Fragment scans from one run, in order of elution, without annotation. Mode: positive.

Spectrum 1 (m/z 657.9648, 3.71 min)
217.0507 ... 11, 268.8973 ... 8, 275.2664 ... 6, 281.0405 ... 6, 299.9153 ... 10, 355.1461 ... 6, 405.0468 ... 7, 416.9879 ... 7, 441.0044 ... 9, 443.1298 ... 6, 447.9125 ... 7, 464.3970 ... 9, 464.8834 ... 7, 470.4712 ... 11, 483.9041 ... 9, 487.0228 ... 9, 537.2610 ... 7, 556.0234 ... 7, 582.2861 ... 9, 585.8672 ... 8, 615.9096 ... 100, 617.9137 ... 40

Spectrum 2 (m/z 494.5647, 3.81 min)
217.0374 ... 13, 242.0001 ... 23, 252.0121 ... 13, 263.9001 ... 13, 277.1630 ... 11, 310.9101 ... 8, 321.8729 ... 10, 326.0848 ... 10, 328.9223 ... 7, 331.2122 ... 12, 345.0560 ... 8, 346.0288 ... 11, 363.0309 ... 11, 371.1001 ... 11, 377.2516 ... 9, 384.9917 ... 9, 393.0232 ... 13, 407.3257 ... 10, 413.3425 ... 12, 427.1861 ... 14, 429.0785 ... 12, 494.5702 ... 100

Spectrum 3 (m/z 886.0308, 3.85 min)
298.1438 ... 6, 355.1807 ... 8, 363.1728 ... 7, 377.0664 ... 10, 383.0054 ... 7, 428.9103 ... 7, 483.2638 ... 8, 493.1374 ... 8, 563.2274 ... 9, 578.8661 ... 6, 581.0961 ... 7, 632.8465 ... 6, 650.8461 ... 7, 698.7122 ... 8, 710.2043 ... 6, 711.9603 ... 7, 725.0092 ... 6, 823.1170 ... 7, 839.2393 ... 7, 843.9803 ... 100, 844.9714 ... 20, 882.0060 ... 6

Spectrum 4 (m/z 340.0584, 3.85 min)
197.0443 ... 17, 216.0550 ... 8, 225.0375 ... 13, 229.1551 ... 6, 241.0287 ... 9, 247.0819 ... 7, 287.1182 ... 6, 303.0687 ... 5, 321.2039 ... 5, 326.0169 ... 4, 340.0586 ... 100

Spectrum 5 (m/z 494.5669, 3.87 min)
175.1500 ... 15, 204.9708 ... 9, 218.9360 ... 7, 235.0844 ... 9, 237.0811 ... 12, 255.8270 ... 12, 270.3218 ... 15, 287.1146 ... 10, 288.9744 ... 12, 289.0341 ... 8, 293.1065 ... 10, 297.9240 ... 14, 306.9650 ... 11, 341.3289 ... 11, 363.0888 ... 12, 377.0535 ... 10, 395.4693 ... 16, 454.2793 ... 8, 455.1321 ... 7, 457.3403 ... 9, 461.1748 ... 8, 494.5668 ... 100

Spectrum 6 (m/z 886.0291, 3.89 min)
229.0544 ... 12, 393.0864 ... 14, 431.1587 ... 14, 467.1352 ... 17, 475.0005 ... 16, 502.9435 ... 11, 518.5092 ... 17, 530.7874 ... 10, 540.8547 ... 10, 549.1574 ... 10, 557.7726 ... 10, 587.2168 ... 12, 592.8785 ... 12, 658.7241 ... 14, 695.4581 ... 11, 714.0018 ... 11, 741.1439 ... 11, 754.8774 ... 13, 843.9761 ... 100, 844.3979 ... 10, 844.9861 ... 30, 845.9792 ... 12

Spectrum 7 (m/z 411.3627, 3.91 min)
183.0904 ... 14, 192.9048 ... 12, 203.1844 ... 13, 207.1172 ... 16, 215.1056 ... 13, 233.0645 ... 15, 261.2604 ... 11, 265.0794 ... 19, 285.1073 ... 12, 291.2693 ... 12, 298.7448 ... 10, 299.2791 ... 11, 329.3132 ... 11, 350.9684 ... 11, 351.0389 ... 12, 354.3872 ... 11, 356.9861 ... 15, 377.1888 ... 10, 393.3685 ... 19, 395.3674 ... 26, 409.3238 ... 11, 411.3675 ... 100

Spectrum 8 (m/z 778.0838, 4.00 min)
172.1093 ... 15, 183.1024 ... 13, 213.0430 ... 12, 239.0900 ... 11, 325.1496 ... 12, 390.9554 ... 11, 436.2307 ... 11, 454.9776 ... 12, 463.8144 ... 16, 468.9949 ... 12, 471.0968 ... 12, 478.8954 ... 11, 557.0144 ... 20, 568.4760 ... 18, 574.9183 ... 13, 577.0262 ... 11, 581.1158 ... 11, 596.1201 ... 12, 639.7151 ... 11, 692.6940 ... 14, 693.9941 ... 100, 696.0054 ... 17

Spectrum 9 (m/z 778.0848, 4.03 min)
225.0424 ... 11, 235.0014 ... 10, 255.0974 ... 12, 278.1132 ... 9, 341.1927 ... 13, 342.1421 ... 10, 350.0213 ... 14, 411.1745 ... 11, 452.0914 ... 9, 487.4969 ... 13, 497.9857 ... 8, 535.9136 ... 8, 541.3238 ... 9, 553.0797 ... 9, 559.8384 ... 8, 693.9851 ... 100, 695.0042 ... 15, 695.9856 ... 9, 696.0240 ... 10, 701.3790 ... 8, 736.0706 ... 8, 764.9757 ... 8

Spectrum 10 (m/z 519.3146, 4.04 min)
185.0197 ... 75, 203.0687 ... 96, 206.8940 ... 77, 213.1513 ... 72, 215.1751 ... 76, 225.0551 ... 100, 233.0949 ... 44, 257.0665 ... 76, 267.1128 ... 90, 293.0411 ... 50, 301.1390 ... 58, 317.1378 ... 66, 319.0068 ... 92, 341.9390 ... 66, 343.2483 ... 59, 345.9973 ... 56, 367.2010 ... 50, 377.1791 ... 49, 395.4879 ... 55, 396.4818 ... 51, 509.9091 ... 48, 516.4136 ... 50

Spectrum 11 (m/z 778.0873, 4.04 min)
267.0211 ... 7, 301.1364 ... 9, 313.1953 ... 8, 363.1080 ... 8, 387.0186 ... 8, 398.8968 ... 10, 434.9525 ... 10, 435.2270 ... 9, 488.8929 ... 8, 514.0548 ... 9, 520.1005 ... 12, 533.9872 ... 8, 546.5665 ... 8, 552.9684 ... 9, 572.7647 ... 8, 623.0344 ... 17, 633.8175 ... 10, 644.8137 ... 11, 644.9354 ... 8, 665.0065 ... 8, 693.9872 ... 100, 694.9957 ... 16

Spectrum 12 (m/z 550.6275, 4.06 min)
242.1900 ... 9, 257.2550 ... 7, 263.1093 ... 9, 285.2888 ... 7, 287.0401 ... 11, 299.0597 ... 14, 307.0078 ... 7, 317.0272 ... 8, 325.9550 ... 8, 344.9948 ... 8, 350.9443 ... 9, 366.9142 ... 10, 372.9501 ... 7, 380.0573 ... 8, 400.0288 ... 8, 401.2640 ... 8, 411.8994 ... 8, 421.1171 ... 8, 450.8083 ... 7, 453.2483 ... 9, 548.6063 ... 16, 550.6246 ... 100

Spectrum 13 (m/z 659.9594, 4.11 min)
267.0775 ... 12, 276.2321 ... 12, 287.1425 ... 18, 297.8786 ... 14, 312.0487 ... 11, 315.9007 ... 13, 420.1070 ... 17, 427.0270 ... 11, 434.0492 ... 11, 437.9785 ... 14, 438.0239 ... 13, 464.5431 ... 17, 483.8872 ... 14, 496.1506 ... 12, 501.9102 ... 14, 557.2101 ... 18, 597.2828 ... 13, 615.9137 ... 100, 616.9370 ... 15, 617.9050 ... 55, 617.9458 ... 17, 625.2232 ... 16

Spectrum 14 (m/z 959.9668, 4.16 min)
212.9618 ... 13, 232.0975 ... 15, 247.1298 ... 10, 344.2386 ... 16, 382.6995 ... 10, 391.3127 ... 11, 425.3712 ... 9, 433.4752 ... 10, 511.2143 ... 9, 527.0018 ... 9, 545.2090 ... 12, 606.1082 ... 10, 612.1473 ... 8, 644.9699 ... 13, 652.5821 ... 8, 684.9020 ... 9, 685.0539 ... 9, 725.0386 ... 10, 729.0540 ... 9, 860.8210 ... 11, 935.4609 ... 13, 957.9888 ... 100

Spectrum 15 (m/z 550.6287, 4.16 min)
241.1541 ... 7, 255.9697 ... 6, 263.9451 ... 8, 285.0045 ... 7, 294.1120 ... 6, 324.9617 ... 6, 335.0964 ... 6, 350.8543 ... 7, 356.7463 ... 6, 363.0105 ... 7, 366.3558 ... 6, 381.3559 ... 6, 381.8949 ... 7, 401.2094 ... 8, 415.1130 ... 6, 443.1360 ... 7, 454.9669 ... 6, 527.7444 ... 6, 533.3632 ... 6, 540.2173 ... 6, 548.6166 ... 7, 550.6259 ... 100

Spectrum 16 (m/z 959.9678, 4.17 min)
291.2310 ... 9, 297.1835 ... 13, 310.1361 ... 9, 327.8834 ... 13, 439.1986 ... 8, 484.7831 ... 9, 494.1128 ... 11, 562.9156 ... 11, 664.0562 ... 11, 680.9523 ... 8, 685.3969 ... 11, 693.0479 ... 10, 693.9420 ... 18, 700.3611 ... 14, 702.8286 ... 22, 703.9689 ... 10, 727.0648 ... 10, 746.8412 ... 8, 748.9030 ... 10, 755.0635 ... 8, 760.1827 ... 10, 957.9875 ... 100

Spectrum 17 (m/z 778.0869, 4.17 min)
305.0111 ... 11, 314.1242 ... 9, 335.1529 ... 9, 355.0512 ... 12, 405.2137 ... 8, 408.9506 ... 11, 415.2636 ... 11, 441.0053 ... 8, 449.9626 ... 9, 460.7302 ... 10, 522.7918 ... 8, 548.9762 ... 12, 549.0497 ... 8, 569.2245 ... 11, 580.9933 ... 9, 591.1495 ... 10, 637.1965 ... 9, 649.6299 ... 14, 693.2224 ... 9, 693.9993 ... 100, 748.9399 ... 13, 758.4067 ... 10

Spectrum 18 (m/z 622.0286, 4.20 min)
212.1283 ... 6, 221.1413 ... 5, 269.9551 ... 8, 279.0857 ... 6, 331.9572 ... 5, 332.2306 ... 8, 340.1815 ... 6, 390.9074 ... 5, 397.9470 ... 5, 399.1420 ... 5, 423.1277 ... 5, 424.4854 ... 6, 451.4568 ... 5, 452.9036 ... 5, 456.0037 ... 8, 479.0266 ... 5, 514.0698 ... 5, 540.0238 ... 22, 563.1106 ... 5, 563.2577 ... 6, 610.9908 ... 6, 622.0298 ... 100

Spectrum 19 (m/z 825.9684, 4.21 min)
234.2271 ... 5, 267.1108 ... 5, 292.1520 ... 5, 424.0545 ... 4, 456.7739 ... 5, 485.2416 ... 7, 514.0184 ... 5, 580.9653 ... 5, 590.0336 ... 4, 590.2443 ... 5, 604.9554 ... 5, 624.1316 ... 10, 624.9203 ... 4, 641.1570 ... 7, 654.0292 ... 5, 727.1729 ... 5, 783.9333 ... 12, 784.9208 ... 5, 785.9222 ... 5, 805.3808 ... 5, 822.0161 ... 6, 825.9678 ... 100

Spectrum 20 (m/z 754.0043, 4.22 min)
187.0631 ... 4, 203.0646 ... 4, 222.1202 ... 4, 239.0923 ... 5, 338.1085 ... 5, 442.8516 ... 5, 460.0012 ... 5, 471.9612 ... 4, 487.9232 ... 4, 551.8256 ... 7, 559.9092 ... 4, 569.4401 ... 5, 593.0253 ... 4, 597.9385 ... 5, 651.4547 ... 4, 675.1553 ... 5, 683.6309 ... 4, 708.0070 ... 5, 711.9576 ... 100, 712.9592 ... 21, 713.9520 ... 31, 715.9688 ... 4

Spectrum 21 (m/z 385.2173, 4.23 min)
188.0355 ... 19, 189.0464 ... 19, 193.0715 ... 16, 194.9763 ... 18, 214.9969 ... 16, 229.0880 ... 28, 231.0179 ... 16, 232.9921 ... 19, 233.0693 ... 16, 236.9584 ... 18, 244.0128 ... 24, 247.0863 ... 30, 251.1261 ... 25, 260.1159 ... 25, 262.2686 ... 16, 283.0992 ... 39, 297.1426 ... 23, 326.9958 ... 32, 331.1661 ... 19, 341.2325 ... 24, 362.9852 ... 19, 385.2222 ... 100

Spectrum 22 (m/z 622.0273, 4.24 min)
229.0762 ... 6, 245.0663 ... 8, 304.0154 ... 6, 306.9800 ... 9, 321.1833 ... 6, 329.0588 ... 7, 393.9639 ... 10, 395.0789 ... 6, 405.0109 ... 7, 421.1123 ... 7, 427.1718 ... 8, 428.2779 ... 6, 475.9966 ... 12, 476.9590 ... 6, 477.9819 ... 15, 536.0822 ... 7, 540.0093 ... 6, 548.0207 ... 6, 558.0085 ... 16, 558.1451 ... 6, 587.4085 ... 8, 622.0273 ... 100

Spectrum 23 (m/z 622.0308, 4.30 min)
236.9552 ... 25, 275.0652 ... 45, 289.9481 ... 57, 292.9165 ... 34, 317.1288 ... 28, 331.2051 ... 27, 342.0313 ... 42, 353.0115 ... 43, 367.1864 ... 36, 371.1309 ... 34, 393.9672 ... 81, 399.2325 ... 30, 415.9714 ... 28, 416.9075 ... 37, 489.1305 ... 39, 498.8307 ... 44, 521.1124 ... 29, 540.0114 ... 100, 558.0220 ... 38, 571.0460 ... 31, 574.8414 ... 26, 603.1344 ... 28

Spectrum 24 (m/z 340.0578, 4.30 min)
197.0428 ... 13, 197.1322 ... 9, 198.0865 ... 6, 201.0629 ... 10, 215.0706 ... 11, 219.1210 ... 9, 225.0349 ... 17, 225.1222 ... 20, 233.0665 ... 12, 241.1216 ... 9, 243.1743 ... 16, 250.1691 ... 11, 252.0967 ... 13, 255.0857 ... 9, 256.2570 ... 7, 284.2974 ... 8, 297.1533 ... 9, 320.0724 ... 7, 326.0308 ... 9, 340.0584 ... 100

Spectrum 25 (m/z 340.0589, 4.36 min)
197.0496 ... 10, 223.1431 ... 6, 224.0651 ... 8, 225.0372 ... 7, 227.0452 ... 8, 236.9512 ... 6, 247.0830 ... 6, 249.0210 ... 6, 251.0449 ... 13, 251.0772 ... 10, 265.2017 ... 8, 269.9742 ... 8, 275.1069 ... 10, 277.1471 ... 5, 283.1982 ... 4, 296.1801 ... 7, 314.2222 ... 6, 326.0357 ... 7, 331.1169 ... 3, 337.2939 ... 7, 340.0594 ... 100

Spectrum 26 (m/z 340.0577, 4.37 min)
202.9772 ... 14, 205.1050 ... 12, 212.0102 ... 6, 221.1166 ... 10, 234.0742 ... 8, 234.9770 ... 8, 235.0304 ... 11, 237.0801 ... 16, 238.0502 ... 10, 243.0491 ... 9, 247.0431 ... 7, 255.0900 ... 7, 268.9907 ... 18, 270.0075 ... 9, 281.2062 ... 10, 287.0052 ... 19, 311.1768 ... 6, 319.3001 ... 7, 324.1914 ... 7, 324.2298 ... 6, 337.2401 ... 7, 340.0582 ... 100

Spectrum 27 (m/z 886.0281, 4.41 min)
237.0988 ... 16, 294.1034 ... 47, 414.0342 ... 9, 485.1704 ... 8, 485.4787 ... 9, 531.7048 ... 9, 557.0801 ... 13, 573.4343 ... 15, 596.7193 ... 9, 601.3498 ... 10, 637.2098 ... 12, 642.7625 ... 12, 647.0245 ... 12, 666.9842 ... 12, 675.5784 ... 10, 687.8102 ... 14, 700.7112 ... 12, 809.8606 ... 10, 843.9842 ... 100, 844.1204 ... 17, 844.9814 ... 30, 848.0474 ... 13

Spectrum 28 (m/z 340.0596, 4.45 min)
177.0567 ... 4, 197.0494 ... 10, 214.0911 ... 20, 221.0122 ... 6, 227.1403 ... 6, 233.0720 ... 10, 237.1129 ... 10, 239.1460 ... 13, 245.0509 ... 9, 247.0829 ... 17, 254.9627 ... 12, 271.0187 ... 9, 275.1270 ... 19, 287.0051 ... 13, 288.9750 ... 12, 295.1235 ... 11, 303.0831 ... 7, 323.1324 ... 17, 326.0168 ... 10, 331.2280 ... 15, 340.0596 ... 100

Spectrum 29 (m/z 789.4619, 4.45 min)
187.1442 ... 12, 231.1592 ... 12, 255.1107 ... 14, 267.1185 ... 11, 372.9647 ... 15, 437.0334 ... 12, 463.0029 ... 13, 472.9060 ... 19, 473.0130 ... 12, 525.0380 ... 13, 554.8763 ... 17, 565.2953 ... 13, 568.2757 ... 12, 609.0549 ... 13, 652.6924 ... 16, 701.0636 ... 11, 716.9960 ... 12, 717.0341 ... 13, 747.9355 ... 100, 748.0137 ... 11, 749.9343 ... 21, 773.4618 ... 12

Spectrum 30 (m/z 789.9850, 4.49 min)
189.0427 ... 10, 356.2246 ... 8, 399.2458 ... 8, 431.2892 ... 7, 465.2858 ... 11, 558.7382 ... 8, 583.5674 ... 6, 588.2593 ... 7, 623.9747 ... 7, 634.0328 ... 9, 658.3828 ... 6, 661.9500 ... 9, 721.1150 ... 9, 724.0067 ... 6, 727.0917 ... 11, 747.9381 ... 100, 748.9305 ... 15, 755.0687 ... 9, 771.4564 ... 11, 772.4458 ... 10, 786.6160 ... 8, 787.6533 ... 7

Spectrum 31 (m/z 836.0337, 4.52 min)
237.1091 ... 16, 328.9992 ... 20, 371.0328 ... 14, 414.8442 ... 13, 430.0197 ... 16, 442.8220 ... 17, 457.1595 ... 14, 478.2222 ... 20, 486.9845 ... 16, 531.2637 ... 18, 569.1998 ... 15, 573.4943 ... 17, 589.1209 ... 13, 631.2087 ... 18, 631.8299 ... 13, 655.9668 ... 13, 659.0814 ... 14, 685.7057 ... 14, 776.2445 ... 15, 807.9997 ... 100, 808.9982 ... 30, 836.0308 ... 37

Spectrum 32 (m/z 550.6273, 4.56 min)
226.0510 ... 9, 255.0071 ... 6, 299.2911 ... 6, 322.1411 ... 6, 325.0530 ... 8, 326.9667 ... 6, 331.2171 ... 6, 334.0547 ... 8, 337.2333 ... 7, 338.0880 ... 6, 370.9836 ... 6, 373.0324 ... 6, 384.8866 ... 7, 396.0368 ... 6, 403.1000 ... 9, 407.0892 ... 6, 417.1239 ... 6, 430.3312 ... 6, 515.1404 ... 7, 520.2032 ... 6, 535.3948 ... 6, 550.6304 ... 100

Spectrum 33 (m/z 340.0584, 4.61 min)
191.1852 ... 5, 197.0430 ... 16, 225.0405 ... 13, 229.0796 ... 11, 230.0595 ... 6, 233.0890 ... 6, 255.0507 ... 9, 256.1508 ... 5, 285.0311 ... 11, 297.9863 ... 6, 307.0657 ... 6, 326.0222 ... 7, 331.2229 ... 7, 340.0579 ... 100

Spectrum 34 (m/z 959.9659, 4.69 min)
289.9805 ... 7, 337.1120 ... 12, 423.2506 ... 10, 518.9468 ... 8, 553.2092 ... 8, 579.2338 ... 8, 601.9466 ... 6, 606.7303 ... 7, 609.9735 ... 6, 617.8400 ... 7, 666.2462 ... 9, 675.0133 ... 6, 680.9220 ... 6, 700.0963 ... 8, 776.8682 ... 6, 825.9571 ... 10, 831.3372 ... 8, 915.9354 ... 8, 955.9600 ... 10, 956.4913 ... 6, 957.9819 ... 100, 958.4023 ... 8

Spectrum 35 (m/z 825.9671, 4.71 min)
331.2098 ... 5, 354.9769 ... 7, 389.0659 ... 5, 416.9106 ... 7, 482.4200 ... 6, 509.4612 ... 9, 526.9022 ... 5, 540.8508 ... 6, 550.9962 ... 6, 581.9384 ... 5, 683.8978 ... 5, 696.9854 ... 5, 703.0940 ... 6, 712.7119 ... 5, 737.9483 ... 5, 740.9824 ... 5, 783.8296 ... 5, 783.9631 ... 6, 785.9435 ... 6, 822.0259 ... 11, 823.0031 ... 7, 825.9701 ... 100

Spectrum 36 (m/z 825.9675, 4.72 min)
249.1640 ... 5, 312.7639 ... 4, 334.8654 ... 4, 371.0800 ... 4, 413.2811 ... 3, 441.2973 ... 5, 458.0088 ... 4, 468.9074 ... 4, 487.9707 ... 3, 528.1535 ... 3, 592.8683 ... 4, 628.1992 ... 4, 635.2551 ... 3, 654.8548 ... 6, 673.0623 ... 4, 713.9639 ... 4, 767.5385 ... 4, 783.9225 ... 6, 783.9668 ... 4, 809.8121 ... 4, 822.0199 ... 8, 825.9657 ... 100

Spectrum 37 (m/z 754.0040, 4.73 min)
207.1473 ... 5, 268.8140 ... 4, 317.0982 ... 6, 359.1689 ... 4, 427.2670 ... 4, 457.1851 ... 4, 469.9198 ... 4, 512.9802 ... 4, 552.3577 ... 5, 559.9327 ... 4, 581.1683 ... 6, 591.0306 ... 6, 595.0879 ... 4, 615.1976 ... 4, 655.9772 ... 4, 693.5347 ... 4, 711.9576 ... 100, 712.9649 ... 17, 713.9553 ... 43, 714.9434 ... 4, 715.9594 ... 4, 746.3785 ... 4

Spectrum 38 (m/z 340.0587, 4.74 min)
187.9650 ... 11, 197.0440 ... 18, 201.1634 ... 6, 218.1021 ... 8, 225.0443 ... 10, 227.0006 ... 7, 233.0415 ... 7, 233.0820 ... 10, 256.2644 ... 8, 273.0651 ... 11, 285.1686 ... 7, 323.2231 ... 10, 340.0577 ... 100

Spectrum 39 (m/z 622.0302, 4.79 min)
237.1105 ... 8, 257.0691 ... 10, 281.0531 ... 10, 326.2759 ... 8, 345.9498 ... 9, 363.2255 ... 7, 366.1898 ... 8, 391.0086 ... 6, 393.1216 ... 7, 395.0316 ... 6, 419.0841 ... 6, 426.7868 ... 6, 443.1178 ... 7, 468.9583 ... 9, 474.9563 ... 6, 481.1335 ... 10, 490.7910 ... 13, 506.0256 ... 9, 535.0381 ... 10, 540.0112 ... 7, 577.8351 ... 7, 622.0261 ... 100

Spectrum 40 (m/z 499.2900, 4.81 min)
240.0591 ... 7, 256.9412 ... 4, 271.0771 ... 5, 281.0389 ... 8, 283.0643 ... 7, 288.9460 ... 6, 324.9588 ... 4, 328.8641 ... 5, 331.1347 ... 5, 334.0878 ... 6, 343.1994 ... 8, 348.9470 ... 4, 355.9893 ... 11, 362.2074 ... 5, 367.2148 ... 6, 385.2246 ... 6, 411.3148 ... 4, 420.2771 ... 7, 454.2800 ... 5, 476.2097 ... 6, 493.9625 ... 5, 499.2837 ... 100

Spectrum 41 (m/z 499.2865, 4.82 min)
215.0202 ... 98, 235.1646 ... 64, 257.2453 ... 65, 265.0475 ... 96, 279.8536 ... 77, 288.9414 ... 75, 324.7698 ... 70, 344.2731 ... 73, 353.9653 ... 63, 367.9847 ... 82, 410.9643 ... 100, 413.9315 ... 85, 424.4781 ... 94, 428.3537 ... 62, 444.0644 ... 43, 461.0156 ... 58, 461.1788 ... 31

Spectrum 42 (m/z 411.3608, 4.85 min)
185.1334 ... 11, 187.1478 ... 35, 201.1610 ... 15, 209.1126 ... 15, 213.1671 ... 10, 229.0180 ... 11, 229.0764 ... 11, 244.1936 ... 15, 245.1212 ... 14, 257.1901 ... 10, 262.9547 ... 13, 267.1247 ... 10, 272.9777 ... 11, 283.1722 ... 13, 331.2090 ... 13, 341.0211 ... 11, 346.9491 ... 11, 370.2229 ... 16, 375.1213 ... 18, 378.3045 ... 12, 381.2642 ... 13, 411.3627 ... 100

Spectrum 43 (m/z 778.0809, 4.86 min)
212.0612 ... 11, 239.1647 ... 10, 275.9240 ... 11, 296.0840 ... 10, 304.0107 ... 10, 357.0539 ... 13, 371.2034 ... 13, 391.0855 ... 9, 399.8583 ... 14, 473.2056 ... 10, 479.2661 ... 11, 481.0522 ... 14, 505.0390 ... 14, 530.1166 ... 13, 531.1183 ... 10, 537.3120 ... 10, 598.2146 ... 11, 609.3506 ... 11, 621.1509 ... 11, 681.1562 ... 11, 693.9885 ... 100, 694.9936 ... 24

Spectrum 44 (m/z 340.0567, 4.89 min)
188.9949 ... 5, 197.0499 ... 10, 201.1311 ... 7, 225.0434 ... 6, 229.0735 ... 7, 235.1330 ... 5, 256.2563 ... 3, 269.1576 ... 5, 269.8837 ... 6, 271.2444 ... 5, 283.0299 ... 5, 296.1607 ... 5, 297.0988 ... 4, 299.0724 ... 6, 302.1569 ... 4, 320.0575 ... 6, 321.0489 ... 9, 325.0607 ... 4, 326.0180 ... 5, 331.0227 ... 5, 331.2219 ... 5, 340.0584 ... 100

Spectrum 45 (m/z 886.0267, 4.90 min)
178.0626 ... 10, 209.0144 ... 8, 213.1859 ... 9, 217.1029 ... 15, 370.7344 ... 9, 393.2032 ... 9, 415.2159 ... 11, 462.8455 ... 14, 465.2370 ... 9, 494.2452 ... 8, 509.0263 ... 12, 589.8721 ... 9, 602.3176 ... 9, 629.0647 ... 12, 672.9122 ... 10, 706.8594 ... 13, 714.7933 ... 11, 771.4232 ... 9, 784.7007 ... 10, 843.9738 ... 100, 844.9998 ... 16, 863.9751 ... 8

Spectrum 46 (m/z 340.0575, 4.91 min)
141.0303 ... 3, 197.0477 ... 8, 207.0410 ... 7, 219.1067 ... 9, 222.9110 ... 9, 225.0488 ... 5, 228.0147 ... 8, 229.0865 ... 11, 230.0793 ... 6, 238.9761 ... 8, 240.0692 ... 8, 243.1736 ... 8, 256.2597 ... 8, 258.8760 ... 7, 263.0792 ... 5, 297.0955 ... 5, 303.1774 ... 6, 313.2001 ... 5, 331.2192 ... 8, 338.2824 ... 6, 340.0545 ... 100

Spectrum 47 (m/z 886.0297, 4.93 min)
269.1320 ... 12, 271.2351 ... 14, 336.1229 ... 12, 339.2096 ... 13, 377.0321 ... 14, 389.1516 ... 12, 396.9062 ... 16, 407.2336 ... 12, 488.9919 ... 14, 496.1214 ... 13, 517.2981 ... 12, 543.3369 ... 13, 566.0723 ... 21, 628.9512 ... 13, 706.8177 ... 12, 722.8815 ... 12, 725.9616 ... 16, 792.5290 ... 11, 818.2207 ... 13, 843.8971 ... 12, 843.9858 ... 100, 874.6833 ... 13

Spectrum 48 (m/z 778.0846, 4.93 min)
209.1143 ... 11, 210.1564 ... 10, 241.1210 ... 11, 267.0924 ... 12, 322.9013 ... 13, 331.2125 ... 9, 346.2381 ... 10, 397.0277 ... 8, 423.0858 ... 15, 452.0025 ... 12, 501.0292 ... 9, 512.9642 ... 11, 530.8462 ... 9, 533.0068 ... 9, 549.7676 ... 9, 552.9209 ... 9, 621.0783 ... 13, 637.7917 ... 13, 651.0712 ... 9, 667.0652 ... 9, 693.9936 ... 100, 694.9930 ... 24

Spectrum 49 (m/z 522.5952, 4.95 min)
198.1399 ... 6, 214.0056 ... 6, 227.0243 ... 5, 247.0696 ... 6, 271.0434 ... 9, 275.1171 ... 6, 276.9658 ... 4, 288.9090 ... 6, 297.9905 ... 7, 309.0663 ... 4, 326.9852 ... 4, 330.9075 ... 8, 340.9459 ... 5, 362.9207 ... 5, 379.1128 ... 5, 381.9868 ... 4, 386.4665 ... 5, 397.9055 ... 6, 462.1660 ... 6, 483.0461 ... 4, 505.1128 ... 4, 522.5981 ... 100

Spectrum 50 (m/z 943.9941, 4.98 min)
200.0227 ... 13, 220.0504 ... 12, 241.0690 ... 10, 248.9932 ... 13, 251.1844 ... 10, 285.2035 ... 10, 313.1628 ... 10, 427.0075 ... 13, 482.9154 ... 13, 505.9479 ... 13, 506.2086 ... 13, 536.9518 ... 13, 553.1132 ... 14, 566.9856 ... 10, 593.0681 ... 12, 689.3940 ... 10, 785.4156 ... 16, 839.0145 ... 11, 844.8328 ... 10, 868.9162 ... 15, 940.5975 ... 13, 943.9861 ... 100

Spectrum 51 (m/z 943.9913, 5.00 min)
281.1572 ... 10, 294.9742 ... 12, 325.1360 ... 10, 330.7690 ... 10, 347.9980 ... 11, 489.4368 ... 13, 503.0913 ... 10, 507.2312 ... 11, 580.9528 ... 14, 612.9998 ... 11, 617.0815 ... 14, 638.9060 ... 17, 641.3919 ... 11, 648.3282 ... 11, 736.5380 ... 10, 738.8520 ... 13, 740.5817 ... 12, 751.0829 ... 10, 762.1127 ... 13, 805.0712 ... 14, 829.9572 ... 10, 943.9981 ... 100

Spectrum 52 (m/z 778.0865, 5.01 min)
234.0243 ... 14, 272.9884 ... 16, 333.0336 ... 14, 377.0820 ... 12, 479.3111 ... 12, 494.9596 ... 11, 496.8541 ... 11, 503.3398 ... 11, 519.0344 ... 10, 520.1411 ... 12, 542.0381 ... 17, 561.9616 ... 23, 568.9332 ... 10, 594.0813 ... 10, 596.0703 ... 10, 613.2820 ... 14, 615.0248 ... 16, 617.1462 ... 13, 663.0495 ... 11, 685.0642 ... 11, 693.9953 ... 100, 695.9990 ... 13

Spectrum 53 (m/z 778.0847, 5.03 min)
199.1394 ... 17, 209.1205 ... 12, 293.0013 ... 19, 315.0795 ... 13, 330.8857 ... 11, 351.0552 ... 13, 372.0531 ... 14, 394.0326 ... 16, 411.9275 ... 12, 482.7945 ... 11, 499.0173 ... 18, 533.3403 ... 17, 551.0118 ... 12, 552.9275 ... 17, 561.9942 ... 14, 569.9221 ... 12, 574.0674 ... 13, 617.8090 ... 14, 636.1360 ... 12, 636.4630 ... 12, 693.9965 ... 100, 694.9879 ... 19

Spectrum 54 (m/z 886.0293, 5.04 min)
184.1297 ... 21, 248.0867 ... 15, 343.1605 ... 15, 361.7710 ... 14, 365.9687 ... 14, 368.8838 ... 21, 390.0409 ... 17, 458.9678 ... 16, 497.0045 ... 16, 518.9291 ... 22, 522.2079 ... 23, 555.2644 ... 13, 571.1889 ... 14, 575.0000 ... 13, 584.7487 ... 13, 606.9507 ... 13, 608.5787 ... 15, 624.0188 ... 15, 725.9816 ... 15, 731.9997 ... 20, 843.9929 ... 100, 844.9880 ... 24

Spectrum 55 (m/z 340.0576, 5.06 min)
190.0928 ... 5, 197.0553 ... 6, 199.1505 ... 4, 202.1320 ... 7, 208.9947 ... 6, 211.0654 ... 5, 219.0514 ... 7, 226.0468 ... 4, 229.1561 ... 6, 247.0803 ... 4, 257.1855 ... 4, 268.2137 ... 4, 271.2342 ... 3, 281.0347 ... 4, 297.0394 ... 5, 299.1463 ... 5, 303.1023 ... 6, 304.0796 ... 5, 331.2174 ... 6, 338.1121 ... 6, 338.2973 ... 7, 340.0573 ... 100

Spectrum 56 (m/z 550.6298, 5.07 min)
223.0695 ... 7, 258.0632 ... 7, 285.2967 ... 11, 295.0518 ... 7, 298.3453 ... 15, 302.1085 ... 8, 309.2211 ... 9, 311.0140 ... 8, 325.9767 ... 9, 326.0157 ... 6, 337.6615 ... 9, 356.9897 ... 6, 383.2788 ... 8, 389.1839 ... 6, 391.2933 ... 6, 423.1946 ... 6, 484.9828 ... 6, 505.8990 ... 6, 513.3521 ... 6, 525.4596 ... 6, 533.0673 ... 7, 550.6267 ... 100

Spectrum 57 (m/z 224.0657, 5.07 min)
178.9847 ... 32, 189.0196 ... 38, 190.9992 ... 54, 192.0007 ... 15, 192.9962 ... 25, 195.0715 ... 30, 207.0352 ... 56, 208.0962 ... 16, 209.0094 ... 100, 215.2240 ... 18

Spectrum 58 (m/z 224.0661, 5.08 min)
191.0120 ... 65, 192.0067 ... 81, 194.1262 ... 42, 206.9930 ... 69, 208.0361 ... 100, 209.0139 ... 76, 210.0096 ... 71, 211.0238 ... 51

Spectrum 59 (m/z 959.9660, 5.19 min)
243.2217 ... 10, 299.2236 ... 8, 454.1004 ... 9, 488.9279 ... 8, 496.4522 ... 10, 502.0267 ... 14, 575.9523 ... 8, 593.9271 ... 10, 623.0302 ... 14, 630.7852 ... 9, 683.2607 ... 13, 707.7165 ... 11, 725.1112 ... 8, 727.8127 ... 8, 773.0400 ... 8, 797.1656 ... 10, 816.0780 ... 10, 821.3469 ... 9, 901.9806 ... 10, 915.9326 ... 9, 917.9130 ... 8, 957.9846 ... 100

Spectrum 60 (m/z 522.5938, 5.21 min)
167.0826 ... 62, 195.0578 ... 65, 260.9460 ... 66, 270.0291 ... 86, 289.2682 ... 59, 298.3412 ... 47, 300.0767 ... 62, 307.9683 ... 91, 328.8940 ... 77, 331.2211 ... 57, 332.2091 ... 65, 352.9474 ... 66, 375.1998 ... 46, 385.4394 ... 53, 391.0580 ... 45, 407.1345 ... 45, 409.0533 ... 100, 429.2932 ... 48, 430.9736 ... 58, 442.9179 ... 45, 461.9789 ... 67, 507.4989 ... 71

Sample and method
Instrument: maXis
This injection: run type: blank; method: C18 reversed phase, ESI, maXis Q-TOF
Data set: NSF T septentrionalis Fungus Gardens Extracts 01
